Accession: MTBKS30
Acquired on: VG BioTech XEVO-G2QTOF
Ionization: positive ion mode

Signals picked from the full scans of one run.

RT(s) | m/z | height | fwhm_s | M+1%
195 | 164.042 | 5.4e2 | 1 | -
195 | 356.108 | 3.6e2 | 1 | -
195 | 111.019 | 3.1e2 | 1 | -
196 | 420.191 | 5.1e2 | 1 | -
196 | 441.113 | 6.7e2 | 1 | -
196 | 709.208 | 6.5e2 | 2 | 51
196 | 517.129 | 4.3e2 | 3 | -
196 | 441.120 | 7.4e2 | 3 | -
196 | 478.164 | 3.5e2 | 1 | -
196 | 186.956 | 3.0e2 | 1 | -
197 | 130.966 | 4.0e2 | 3 | -
197 | 420.193 | 5.1e2 | 1 | 34
197 | 164.042 | 3.6e2 | 1 | -
197 | 158.003 | 5.5e2 | 2 | -
197 | 517.138 | 4.3e2 | 2 | -
197 | 110.020 | 4.5e2 | 5 | -
198 | 157.999 | 4.3e2 | 1 | -
198 | 128.951 | 3.3e2 | 2 | -
198 | 478.663 | 4.4e2 | 0 | -
198 | 130.968 | 3.4e2 | 1 | -
198 | 206.081 | 3.4e2 | 2 | -
198 | 147.045 | 4.2e2 | 1 | -
198 | 405.171 | 4.4e2 | 1 | -
198 | 294.120 | 3.9e2 | 1 | -
199 | 147.042 | 4.8e2 | 1 | -
199 | 595.171 | 6.3e2 | 2 | 37
199 | 182.079 | 3.9e2 | 1 | -
199 | 423.184 | 6.0e2 | 1 | -
199 | 291.172 | 4.4e2 | 0 | -
199 | 595.162 | 7.1e2 | 3 | -
200 | 478.652 | 3.4e2 | 2 | -
200 | 225.070 | 6.5e2 | 1 | -
200 | 111.019 | 4.7e2 | 2 | -
200 | 225.082 | 4.4e2 | 1 | -
201 | 291.174 | 7.7e2 | 2 | 16
201 | 709.198 | 5.5e2 | 3 | 34
201 | 225.073 | 8.0e2 | 1 | -
201 | 517.137 | 3.8e2 | 1 | -
201 | 169.977 | 3.8e2 | 2 | -
201 | 395.068 | 3.1e2 | 1 | -
201 | 291.180 | 7.1e2 | 1 | -
201 | 182.984 | 3.2e2 | 1 | -
201 | 707.183 | 3.4e2 | 2 | -
201 | 186.956 | 3.5e2 | 4 | -
201 | 225.077 | 6.9e2 | 1 | -
201 | 130.968 | 3.9e2 | 2 | -
202 | 128.948 | 3.2e2 | 1 | -
202 | 578.263 | 4.5e2 | 3 | -
202 | 175.148 | 5.6e2 | 2 | -
202 | 470.654 | 3.2e2 | 1 | -
203 | 212.165 | 5.6e2 | 3 | -
203 | 173.132 | 4.3e2 | 3 | -
203 | 139.039 | 3.8e2 | 1 | -
203 | 707.187 | 3.4e2 | 3 | -
203 | 354.088 | 6.7e2 | 1 | -
203 | 709.194 | 4.6e2 | 2 | -
203 | 400.156 | 7.2e2 | 1 | -
203 | 762.109 | 7.1e2 | 3 | -
203 | 401.160 | 3.3e2 | 1 | -
203 | 110.016 | 3.8e2 | 1 | -
203 | 470.662 | 3.2e2 | 1 | -
204 | 175.061 | 5.1e2 | 1 | -
204 | 191.141 | 5.0e2 | 2 | -
204 | 709.209 | 4.6e2 | 1 | -
204 | 157.049 | 6.8e2 | 3 | -
204 | 111.042 | 3.4e2 | 1 | -
204 | 543.135 | 5.2e2 | 3 | 44
204 | 372.127 | 5.1e2 | 3 | -
204 | 145.028 | 5.0e2 | 3 | -
204 | 167.144 | 3.6e2 | 1 | -
204 | 267.116 | 3.5e2 | 3 | -
204 | 227.160 | 3.8e2 | 1 | -
204 | 760.076 | 4.7e2 | 1 | -
204 | 227.165 | 3.3e2 | 2 | -
204 | 760.092 | 6.2e2 | 1 | -
204 | 763.109 | 5.5e2 | 1 | -
204 | 1114.195 | 3.3e2 | 1 | -
204 | 1116.195 | 5.3e2 | 2 | -
204 | 559.610 | 4.3e2 | 1 | 43
204 | 238.056 | 3.3e2 | 1 | -
204 | 180.037 | 6.6e2 | 1 | -
204 | 147.065 | 3.7e2 | 1 | -
204 | 400.176 | 3.4e2 | 1 | -
204 | 399.145 | 3.2e2 | 2 | -
204 | 560.095 | 3.0e2 | 1 | -
205 | 175.059 | 5.2e2 | 2 | -
205 | 551.125 | 3.8e2 | 2 | -
205 | 760.102 | 4.4e2 | 2 | -
205 | 191.141 | 3.9e2 | 1 | -
205 | 392.045 | 6.0e2 | 1 | -
205 | 139.039 | 5.0e2 | 2 | -
205 | 394.063 | 4.8e2 | 1 | -
205 | 470.155 | 5.1e2 | 2 | -
205 | 356.102 | 6.4e2 | 1 | 18
206 | 408.014 | 4.9e2 | 1 | -
206 | 165.047 | 3.5e2 | 1 | -
206 | 139.035 | 3.3e2 | 1 | -
206 | 181.046 | 4.9e2 | 1 | -
206 | 207.065 | 6.9e2 | 2 | -
207 | 341.143 | 7.8e2 | 2 | -
207 | 393.062 | 7.8e2 | 1 | -
207 | 177.055 | 4.7e2 | 3 | -
207 | 470.157 | 3.2e2 | 2 | -
207 | 140.105 | 4.0e2 | 1 | -
207 | 111.021 | 3.4e2 | 1 | -
207 | 175.074 | 3.0e2 | 2 | -
207 | 341.131 | 3.5e2 | 1 | -
208 | 611.162 | 5.9e2 | 2 | 37
208 | 242.164 | 4.6e2 | 1 | -
208 | 140.108 | 4.6e2 | 3 | -
208 | 147.116 | 7.1e2 | 2 | -
208 | 110.020 | 3.9e2 | 1 | -
208 | 393.058 | 3.5e2 | 0 | -
208 | 179.142 | 6.3e2 | 2 | 16
208 | 167.106 | 3.1e2 | 1 | -
208 | 426.158 | 5.1e2 | 1 | -
208 | 355.106 | 5.1e2 | 1 | -
208 | 113.058 | 4.4e2 | 2 | -
209 | 440.115 | 4.8e2 | 1 | -
209 | 121.102 | 3.0e2 | 1 | -
209 | 123.080 | 5.0e2 | 3 | -
209 | 430.240 | 4.0e2 | 1 | -
209 | 421.146 | 3.7e2 | 1 | -
209 | 325.074 | 4.6e2 | 2 | -
209 | 369.193 | 4.3e2 | 2 | -
209 | 209.153 | 8.1e2 | 1 | -
209 | 95.085 | 6.0e2 | 2 | -
209 | 119.085 | 3.9e2 | 2 | -
209 | 388.205 | 3.9e2 | 2 | -
209 | 709.196 | 3.9e2 | 2 | -
209 | 595.181 | 3.3e2 | 1 | -
209 | 137.098 | 3.2e2 | 3 | -
209 | 165.127 | 5.2e2 | 3 | -
209 | 191.142 | 4.4e2 | 2 | -
209 | 128.950 | 3.2e2 | 2 | -
209 | 151.147 | 3.1e2 | 2 | -
209 | 595.171 | 7.0e2 | 1 | -
210 | 355.103 | 4.9e2 | 4 | -
210 | 499.196 | 4.0e2 | 2 | -
210 | 169.980 | 3.1e2 | 1 | -
210 | 369.183 | 3.0e2 | 1 | -
210 | 209.151 | 6.2e2 | 1 | -
210 | 175.147 | 3.7e2 | 1 | -
210 | 440.112 | 3.1e2 | 1 | -
210 | 148.047 | 7.0e2 | 1 | -
210 | 191.143 | 3.5e2 | 1 | -
210 | 499.186 | 3.3e2 | 3 | -
210 | 571.184 | 5.8e2 | 4 | -
211 | 426.168 | 3.2e2 | 1 | -
211 | 377.065 | 6.0e2 | 1 | 32
211 | 595.178 | 4.3e2 | 1 | -
211 | 169.976 | 3.8e2 | 2 | -
211 | 709.197 | 3.2e2 | 1 | -
211 | 571.684 | 3.1e2 | 1 | 35
211 | 186.958 | 3.8e2 | 1 | -
211 | 371.149 | 4.6e2 | 2 | -
211 | 148.046 | 6.4e2 | 2 | -
211 | 609.160 | 3.5e2 | 1 | -
211 | 571.177 | 3.0e2 | 1 | -
212 | 215.072 | 3.6e2 | 1 | -
212 | 237.186 | 8.3e2 | 3 | -
212 | 377.061 | 6.3e2 | 2 | -
212 | 157.999 | 5.1e2 | 1 | -
212 | 645.155 | 4.2e2 | 1 | -
212 | 645.142 | 5.1e2 | 2 | 45
213 | 571.683 | 3.6e2 | 1 | -
213 | 359.172 | 5.4e2 | 1 | -
213 | 164.041 | 3.8e2 | 1 | -
214 | 240.157 | 5.7e2 | 1 | -
214 | 175.147 | 7.7e2 | 2 | 19
214 | 337.091 | 6.0e2 | 2 | -
214 | 465.103 | 4.2e2 | 1 | -
214 | 130.970 | 3.2e2 | 1 | -
214 | 186.957 | 3.1e2 | 1 | -
214 | 359.169 | 6.3e2 | 2 | 31
214 | 173.132 | 3.7e2 | 1 | -
214 | 355.109 | 3.4e2 | 1 | -
214 | 189.127 | 3.6e2 | 3 | -
215 | 563.186 | 3.7e2 | 1 | -
215 | 627.151 | 3.1e2 | 2 | -
215 | 130.970 | 3.9e2 | 1 | -
215 | 207.140 | 5.3e2 | 2 | -
215 | 337.097 | 3.6e2 | 1 | -
215 | 571.172 | 4.4e2 | 1 | 33
215 | 186.955 | 3.1e2 | 1 | -
216 | 571.191 | 3.7e2 | 1 | -
216 | 182.984 | 3.1e2 | 2 | -
216 | 205.085 | 3.0e2 | 1 | -
216 | 225.149 | 3.4e2 | 1 | -
216 | 401.159 | 6.0e2 | 2 | -
216 | 169.974 | 4.9e2 | 1 | -
216 | 265.105 | 4.2e2 | 3 | -
217 | 401.162 | 5.8e2 | 2 | -
217 | 186.956 | 3.3e2 | 1 | -
217 | 130.007 | 3.3e2 | 2 | -
217 | 571.189 | 3.9e2 | 1 | -
217 | 191.142 | 3.5e2 | 1 | -
217 | 563.186 | 3.7e2 | 1 | -
218 | 169.976 | 4.6e2 | 0 | -
218 | 933.217 | 4.6e2 | 1 | -
218 | 225.169 | 5.0e2 | 1 | -
220 | 449.111 | 4.1e2 | 2 | -
220 | 391.076 | 5.3e2 | 2 | -
221 | 934.262 | 6.4e2 | 1 | 44
221 | 636.245 | 3.8e2 | 1 | -
221 | 625.153 | 3.6e2 | 1 | -
222 | 563.186 | 4.2e2 | 4 | -
222 | 169.976 | 3.6e2 | 4 | -
222 | 158.000 | 5.0e2 | 1 | -
222 | 369.118 | 6.0e2 | 2 | -
222 | 369.122 | 3.7e2 | 1 | -
222 | 110.020 | 3.6e2 | 4 | -
223 | 391.073 | 4.4e2 | 1 | -
223 | 549.168 | 3.2e2 | 2 | -
223 | 189.127 | 3.5e2 | 3 | -
223 | 186.957 | 3.1e2 | 1 | -
224 | 934.264 | 4.1e2 | 2 | -
224 | 207.138 | 7.9e2 | 3 | 21
224 | 242.174 | 4.0e2 | 2 | -
224 | 935.241 | 3.5e2 | 1 | -
224 | 465.108 | 5.1e2 | 0 | -
224 | 130.008 | 3.8e2 | 1 | -
224 | 130.966 | 3.9e2 | 1 | -
225 | 391.077 | 4.9e2 | 1 | -
225 | 186.960 | 3.3e2 | 1 | -
225 | 465.101 | 6.2e2 | 3 | -
225 | 919.249 | 7.4e2 | 4 | -
225 | 373.067 | 3.6e2 | 1 | -
225 | 391.081 | 3.9e2 | 1 | -
226 | 517.137 | 7.4e2 | 3 | -
226 | 425.153 | 3.2e2 | 3 | -
226 | 612.171 | 3.7e2 | 1 | -
226 | 355.101 | 3.8e2 | 1 | -
226 | 365.132 | 5.0e2 | 1 | -
226 | 918.224 | 4.9e2 | 1 | -
226 | 189.126 | 4.2e2 | 2 | -
226 | 465.115 | 3.1e2 | 2 | -
226 | 433.147 | 3.9e2 | 1 | -
226 | 412.221 | 3.5e2 | 2 | -
226 | 148.044 | 3.4e2 | 1 | -
227 | 919.258 | 4.3e2 | 1 | -
227 | 934.251 | 4.2e2 | 1 | -
227 | 465.105 | 3.9e2 | 2 | -
227 | 611.166 | 5.3e2 | 1 | -
227 | 130.966 | 3.6e2 | 1 | -
228 | 207.140 | 7.1e2 | 1 | -
228 | 165.056 | 4.2e2 | 1 | -
228 | 164.071 | 3.6e2 | 0 | -
228 | 572.275 | 3.3e2 | 2 | -
228 | 165.054 | 4.6e2 | 2 | -
229 | 130.968 | 3.5e2 | 1 | -
230 | 209.154 | 7.6e2 | 2 | -
230 | 517.129 | 4.0e2 | 1 | -
230 | 622.276 | 4.1e2 | 1 | 41
230 | 325.070 | 3.5e2 | 1 | -
230 | 189.126 | 3.3e2 | 1 | -
230 | 371.204 | 6.1e2 | 1 | -
230 | 651.236 | 3.7e2 | 3 | -
231 | 130.965 | 4.1e2 | 3 | -
231 | 650.245 | 3.9e2 | 1 | -
231 | 916.222 | 4.6e2 | 1 | -
231 | 226.155 | 3.9e2 | 1 | -
231 | 649.225 | 3.1e2 | 1 | -
231 | 387.199 | 3.9e2 | 1 | -
231 | 916.258 | 8.3e2 | 1 | 25
231 | 622.271 | 6.8e2 | 2 | -
231 | 387.205 | 4.4e2 | 1 | -
231 | 365.130 | 3.3e2 | 2 | -
231 | 517.134 | 6.9e2 | 2 | 30
231 | 533.260 | 3.3e2 | 1 | -
232 | 110.019 | 4.9e2 | 1 | -
232 | 572.269 | 5.2e2 | 2 | -
232 | 137.097 | 4.6e2 | 0 | -
232 | 916.244 | 6.7e2 | 2 | 44
232 | 189.127 | 3.9e2 | 1 | -
232 | 651.214 | 3.5e2 | 1 | -
232 | 137.094 | 4.2e2 | 0 | -
232 | 387.201 | 5.4e2 | 1 | -
232 | 325.065 | 3.1e2 | 1 | -
232 | 169.977 | 4.3e2 | 6 | -
232 | 189.125 | 3.6e2 | 2 | -
232 | 186.956 | 3.2e2 | 3 | -
232 | 147.041 | 3.8e2 | 1 | -
233 | 517.140 | 5.8e2 | 1 | -
233 | 425.156 | 3.7e2 | 2 | -
233 | 387.209 | 3.3e2 | 1 | -
233 | 517.131 | 5.0e2 | 1 | 22
233 | 130.008 | 3.5e2 | 2 | -
233 | 343.078 | 3.1e2 | 1 | -
233 | 633.224 | 5.4e2 | 2 | -
234 | 650.234 | 6.3e2 | 1 | -
234 | 650.211 | 5.9e2 | 1 | -
234 | 343.081 | 4.5e2 | 3 | -
235 | 632.211 | 8.5e2 | 1 | -
235 | 449.114 | 4.9e2 | 1 | -
235 | 649.116 | 3.0e2 | 2 | -
235 | 649.206 | 6.4e2 | 1 | -
235 | 535.144 | 5.6e2 | 2 | -
235 | 563.158 | 3.7e2 | 1 | -
235 | 511.195 | 3.3e2 | 1 | -
235 | 449.106 | 7.3e2 | 2 | -
235 | 581.169 | 5.4e2 | 1 | -
235 | 225.143 | 3.9e2 | 1 | -
235 | 628.180 | 8.4e2 | 1 | 26
235 | 483.203 | 5.2e2 | 3 | -
235 | 614.169 | 3.1e2 | 1 | -
235 | 429.169 | 4.1e2 | 2 | -
236 | 563.164 | 3.8e2 | 2 | -
236 | 301.034 | 3.4e2 | 2 | -
236 | 466.116 | 7.7e2 | 1 | -
236 | 163.036 | 3.9e2 | 1 | -
236 | 192.148 | 3.5e2 | 1 | -
237 | 177.056 | 4.7e2 | 1 | -
237 | 533.254 | 4.0e2 | 2 | -
237 | 533.265 | 6.2e2 | 1 | -
237 | 371.203 | 6.4e2 | 1 | 27
237 | 137.096 | 4.8e2 | 3 | -
237 | 370.240 | 4.6e2 | 1 | -
237 | 363.142 | 8.1e2 | 2 | -
237 | 181.123 | 3.1e2 | 2 | -
237 | 163.044 | 3.0e2 | 2 | -
238 | 253.142 | 4.9e2 | 0 | -
238 | 363.137 | 4.1e2 | 1 | -
238 | 128.950 | 3.9e2 | 4 | -
238 | 371.201 | 4.7e2 | 1 | -
238 | 465.111 | 5.4e2 | 1 | -
239 | 314.144 | 3.5e2 | 1 | -
239 | 363.148 | 3.1e2 | 1 | -
239 | 632.222 | 5.1e2 | 1 | -
240 | 343.085 | 3.4e2 | 2 | -
240 | 253.142 | 3.6e2 | 1 | -
240 | 836.284 | 5.1e2 | 1 | -
240 | 206.078 | 3.0e2 | 1 | -
240 | 343.079 | 4.6e2 | 2 | -
240 | 207.137 | 4.6e2 | 4 | -
240 | 371.207 | 4.1e2 | 3 | -
240 | 371.201 | 4.1e2 | 2 | -
241 | 110.020 | 4.4e2 | 2 | -
241 | 836.295 | 5.4e2 | 3 | -
241 | 130.967 | 3.9e2 | 2 | -
241 | 207.135 | 3.2e2 | 0 | -
241 | 572.267 | 3.6e2 | 1 | 26
241 | 163.036 | 5.5e2 | 1 | -
242 | 284.129 | 3.3e2 | 1 | -
242 | 449.104 | 3.0e2 | 1 | -
242 | 733.724 | 3.2e2 | 1 | -
242 | 130.008 | 4.0e2 | 4 | -
242 | 227.186 | 3.2e2 | 2 | -
242 | 777.250 | 3.2e2 | 2 | -
243 | 169.977 | 4.1e2 | 1 | -
243 | 209.147 | 3.6e2 | 1 | -
243 | 219.100 | 3.4e2 | 1 | -
243 | 111.019 | 5.5e2 | 2 | -
243 | 572.271 | 3.3e2 | 1 | -
244 | 503.068 | 6.3e2 | 0 | -
244 | 518.010 | 4.0e2 | 2 | -
244 | 658.002 | 3.6e2 | 2 | -
244 | 227.183 | 3.5e2 | 1 | -
244 | 157.999 | 3.4e2 | 1 | -
245 | 272.543 | 3.8e2 | 2 | -
245 | 302.041 | 6.7e2 | 1 | -
245 | 289.071 | 3.8e2 | 2 | -
245 | 503.045 | 4.4e2 | 1 | -
245 | 158.006 | 4.7e2 | 1 | -
245 | 572.272 | 3.8e2 | 3 | 32
245 | 518.017 | 3.9e2 | 1 | -
246 | 227.162 | 3.4e2 | 1 | -
246 | 211.169 | 5.9e2 | 3 | -
246 | 302.038 | 5.0e2 | 1 | -
246 | 137.095 | 3.8e2 | 2 | -
246 | 452.114 | 8.1e2 | 1 | -
246 | 452.108 | 4.2e2 | 1 | -
247 | 899.207 | 6.6e2 | 1 | -
247 | 133.100 | 6.4e2 | 3 | -
247 | 467.101 | 6.1e2 | 1 | -
247 | 110.019 | 4.7e2 | 6 | -
247 | 371.206 | 3.8e2 | 2 | 36
247 | 578.313 | 3.7e2 | 1 | -
248 | 447.092 | 5.8e2 | 2 | -
248 | 209.154 | 6.8e2 | 1 | 25
248 | 447.088 | 4.3e2 | 1 | -
248 | 182.986 | 3.5e2 | 1 | -
248 | 666.222 | 4.6e2 | 3 | -
248 | 666.242 | 3.2e2 | 1 | -
248 | 448.098 | 7.7e2 | 2 | -
249 | 452.122 | 6.1e2 | 1 | -
249 | 285.038 | 4.1e2 | 3 | -
249 | 466.108 | 4.9e2 | 1 | -
249 | 371.214 | 4.7e2 | 1 | -
249 | 643.169 | 4.1e2 | 1 | -
249 | 274.144 | 3.4e2 | 1 | -
249 | 304.053 | 5.3e2 | 3 | -
250 | 839.305 | 4.8e2 | 3 | 55
250 | 186.956 | 3.3e2 | 4 | -
250 | 175.147 | 4.9e2 | 3 | -
251 | 821.286 | 5.0e2 | 3 | -
251 | 595.161 | 6.7e2 | 2 | -
251 | 130.011 | 3.9e2 | 2 | -
252 | 671.176 | 4.7e2 | 3 | -
252 | 596.181 | 3.9e2 | 1 | -
